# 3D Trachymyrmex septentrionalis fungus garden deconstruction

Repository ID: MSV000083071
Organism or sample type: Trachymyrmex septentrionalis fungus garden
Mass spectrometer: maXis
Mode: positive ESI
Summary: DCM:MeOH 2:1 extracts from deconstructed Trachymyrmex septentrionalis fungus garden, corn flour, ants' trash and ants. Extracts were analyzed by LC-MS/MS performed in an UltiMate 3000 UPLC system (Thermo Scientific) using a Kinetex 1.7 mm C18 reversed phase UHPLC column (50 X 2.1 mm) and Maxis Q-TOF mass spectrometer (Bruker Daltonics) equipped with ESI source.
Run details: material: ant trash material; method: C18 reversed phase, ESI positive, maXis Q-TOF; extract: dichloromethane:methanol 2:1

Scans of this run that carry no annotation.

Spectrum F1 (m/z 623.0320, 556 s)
267.9370:3 269.9376:3 287.9513:4 289.9436:6 290.9283:6 311.9480:3 329.9587:3 331.9528:9 349.9604:4 351.9598:7 352.9424:3 353.9528:5 373.9648:4 391.9710:3 393.9696:21 413.9763:14 415.9699:11 455.9863:16 457.9805:5 475.9947:17 477.9886:36 478.9892:4 540.0043:100 541.0092:8 558.0168:28 559.0129:4 620.4915:3 620.7032:28 623.0316:84

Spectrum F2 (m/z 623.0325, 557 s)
125.9933:3 163.1129:7 204.9743:3 269.9346:4 287.9458:4 289.9427:5 309.9533:4 311.9489:4 329.9553:6 331.9521:15 333.9475:4 351.9551:7 352.9458:4 353.9542:6 373.9644:6 393.9702:23 395.9662:4 413.9759:18 415.9724:11 416.9585:4 455.9860:23 457.9819:6 475.9943:23 477.9884:39 478.9846:5 540.0056:100 541.0094:14 558.0169:30 559.0183:4 620.7037:31 621.5041:6 623.0319:96

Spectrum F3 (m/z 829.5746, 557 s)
203.0700:2 219.1808:2 243.1349:7 260.1316:2 399.2670:2 415.2621:2 530.3607:1 553.3415:2 592.4208:2 687.4378:10 688.4386:4 699.4590:1 715.4233:4 716.4417:21 717.4471:17 718.4536:7 719.4638:2 726.4979:7 727.5057:6 728.5053:3 729.5131:2 754.4923:17 755.3829:1 755.5015:100 756.5045:51 757.5067:18 758.5084:3 772.5032:2 773.5128:15 774.5045:7 775.5187:1 811.5617:7 812.5686:5 826.5765:1 827.5920:2 829.5763:26

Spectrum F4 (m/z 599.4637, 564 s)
107.0870:2 121.0698:1 123.1169:2 135.1178:3 149.1278:1 187.1491:1 191.1838:2 277.2093:2 295.2307:1 299.1951:2 299.2598:1 303.2476:1 311.3101:1 312.3177:1 313.1746:2 317.2073:51 318.2122:13 319.2171:2 321.1639:1 321.2421:4 327.1925:1 343.2192:1 345.1801:2 345.2100:3 418.0591:2 499.3745:1 564.5046:1 581.4664:2 595.6980:1 596.5079:3 596.6164:1 596.6757:1 597.4482:2 597.5092:11 597.6078:1 599.4647:100

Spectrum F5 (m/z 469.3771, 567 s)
104.9741:38 106.9736:8 130.0822:13 146.1015:6 161.1407:7 173.0955:7 175.1489:7 181.0822:6 185.0375:8 185.1304:7 189.0100:7 189.1696:9 191.0981:8 191.1906:8 194.1273:6 216.0961:8 227.1772:6 233.1542:6 238.0850:7 261.2260:8 282.3174:17 287.1764:100 288.1754:26 289.1793:8 305.1802:11 337.2969:7 353.3377:6 354.3595:7 356.3969:6 378.2666:7 431.2840:8 451.4517:7 466.5307:28 467.3652:6 467.5370:18 469.3762:65

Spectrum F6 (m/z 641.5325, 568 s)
123.1187:1 133.0889:1 134.1068:1 164.1577:1 165.1314:1 170.1163:1 177.1753:1 182.1529:1 251.1998:1 253.2191:1 256.1471:1 264.2455:1 280.2618:1 283.2574:1 310.3134:1 323.1949:1 325.2102:1 326.2376:1 327.3443:1 357.3592:1 415.1377:1 421.6561:1 471.1312:1 474.3291:1 578.5073:1 598.5164:1 638.5357:1 639.5131:5 641.5329:100

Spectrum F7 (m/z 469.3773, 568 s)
104.9744:14 109.1036:10 133.1061:9 135.1158:8 138.1387:6 142.1284:7 147.1179:8 149.1311:9 151.1438:7 153.1330:7 155.0805:7 165.1685:9 175.0602:6 181.0655:6 183.1348:8 189.0714:8 199.1492:7 200.2392:6 204.1892:6 213.1621:16 217.1962:10 284.2711:7 287.1740:100 288.1777:16 289.1902:6 298.3219:6 339.2247:6 354.3687:6 366.3932:6 466.4012:14 466.4899:7 466.5372:23 467.3345:6 467.3812:10 467.4930:7 469.3749:69

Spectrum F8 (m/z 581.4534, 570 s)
95.0881:4 97.1055:3 131.0839:4 137.1322:5 155.1399:3 192.1887:3 243.2079:3 245.2213:3 264.2741:3 279.2094:3 279.2411:4 282.2827:6 300.2863:3 300.3239:11 301.1661:4 301.2124:100 301.3313:5 302.2167:16 303.2296:35 304.2373:4 313.2992:4 318.2900:3 324.2885:4 359.0746:3 415.1271:3 472.1922:3 562.6190:3 564.5278:3 578.5111:8 578.5703:3 578.6122:11 578.6633:14 579.3286:3 579.4576:5 579.5161:9 579.6545:14

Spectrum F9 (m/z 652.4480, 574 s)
97.0761:4 123.0422:4 150.0684:4 151.0742:6 152.1347:4 189.1125:4 215.0793:4 225.1891:5 243.2357:5 275.1155:4 297.3343:4 324.1989:4 337.2008:4 343.3714:4 383.1356:8 397.3068:4 430.3633:4 439.2034:33 440.2063:15 441.2119:5 495.2148:8 495.2650:100 496.2695:22 497.2743:5 551.3306:54 552.3250:24 607.3906:23 608.4254:5 611.5220:5 648.7367:12 649.4423:6 649.7419:32 650.4417:7 650.5433:5 650.7043:5 650.7568:5

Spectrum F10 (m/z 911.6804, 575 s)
307.2625:4 308.2657:4 309.2744:1 317.2143:1 439.2593:1 911.6784:100

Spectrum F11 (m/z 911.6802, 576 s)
230.1399:1 307.2243:1 307.2635:5 308.2641:3 309.2701:1 529.3716:1 907.7303:1 908.7247:1 911.6795:100

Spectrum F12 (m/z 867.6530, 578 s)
307.2633:3 308.2672:2 309.2695:1 867.6545:100

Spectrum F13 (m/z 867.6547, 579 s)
307.2629:3 308.2652:3 309.2743:1 867.6535:100

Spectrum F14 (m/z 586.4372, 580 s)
226.1005:1 282.1604:2 306.1246:4 324.2077:2 342.2181:2 362.1867:14 363.1913:3 418.2494:43 419.2536:11 420.2550:2 474.3120:100 475.3155:32 476.3184:5 530.3746:30 531.3783:12 532.3807:2 586.4376:8

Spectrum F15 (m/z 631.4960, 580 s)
282.1618:1 306.1261:2 307.2659:2 324.2054:2 362.1871:4 418.2485:22 419.2546:6 474.3124:100 475.3154:29 476.3170:6 530.3743:74 531.3774:27 532.3794:5 533.3829:1 586.3516:1 586.4373:40 587.4387:16 588.4389:2 629.5607:2

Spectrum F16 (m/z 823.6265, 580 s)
219.1743:1 307.2605:2 308.2671:2 761.5847:1 823.6274:100

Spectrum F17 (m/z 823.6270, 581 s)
307.2598:1 308.2676:1 823.6260:100

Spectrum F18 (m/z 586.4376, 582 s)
121.0673:2 135.1204:2 150.1100:3 172.1287:2 175.1496:2 232.9983:2 265.0701:3 282.1609:3 283.2646:3 292.1898:2 295.0971:2 302.2462:2 306.1244:5 320.2451:2 324.2102:6 325.2146:2 337.0813:2 342.2166:3 348.2488:6 362.1848:16 363.1900:3 418.2520:43 419.2540:16 420.2524:3 427.2483:7 428.2454:4 474.3126:100 475.3147:32 476.3244:8 485.0548:2 530.3734:26 531.3768:7 558.0131:3 583.4963:7 584.4058:2 584.4861:5

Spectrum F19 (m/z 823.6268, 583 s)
307.2631:3 308.2658:1 309.2678:1 823.6265:100

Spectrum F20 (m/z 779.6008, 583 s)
307.2617:1 308.2677:1 779.6016:100

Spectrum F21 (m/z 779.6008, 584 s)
307.2627:1 308.2647:1 779.5998:100

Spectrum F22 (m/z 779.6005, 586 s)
307.2625:1 308.2652:1 779.6013:100

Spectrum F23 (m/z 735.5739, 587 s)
307.2601:1 308.2665:1 735.5751:100

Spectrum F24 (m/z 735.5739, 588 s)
308.2666:1 735.5750:100

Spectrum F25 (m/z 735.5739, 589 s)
735.5726:100

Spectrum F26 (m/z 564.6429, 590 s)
95.0862:1 135.1155:1 136.1206:1 179.1794:1 201.1683:1 205.1894:1 206.1909:12 207.1669:1 207.1953:2 209.2113:1 212.1553:1 221.0839:1 234.2244:3 264.2748:1 267.2715:1 282.2778:5 282.3239:1 283.2802:2 284.2905:2 284.3291:3 299.2953:1 300.3159:1 310.3100:5 311.3174:2 323.1570:1 327.3431:1 328.3606:1 356.3758:1 521.3432:1 521.3816:1 523.3732:2 524.3936:1 544.5087:1 561.5002:8 562.4978:4 564.6414:100

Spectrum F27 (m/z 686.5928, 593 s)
109.1032:1 239.1483:2 307.2624:100 308.2673:18 309.2709:2 423.2062:1 616.5250:4 617.5278:1 629.3757:4 630.3744:2

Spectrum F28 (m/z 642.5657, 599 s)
95.0878:3 109.1032:4 119.0868:1 123.1184:1 133.0940:2 147.1158:4 149.0952:1 151.1513:2 177.1143:1 177.1297:1 195.1222:5 237.1871:1 283.2648:1 307.2621:100 308.2664:21 309.2710:4 323.1958:2 328.2268:1 457.3490:1 639.4952:7 640.5071:8

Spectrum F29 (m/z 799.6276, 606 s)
245.2279:1 262.2502:1 283.2617:1 284.2746:2 795.5822:1 797.5848:1 799.6274:100

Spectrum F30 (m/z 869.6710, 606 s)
181.0838:3 219.1649:3 233.0792:4 287.1638:3 296.3239:3 309.2801:5 383.1302:3 433.2578:4 444.3066:4 493.3578:3 563.3561:3 607.4236:3 799.6198:4 822.0096:3 865.8292:3 866.7592:3 869.6687:100
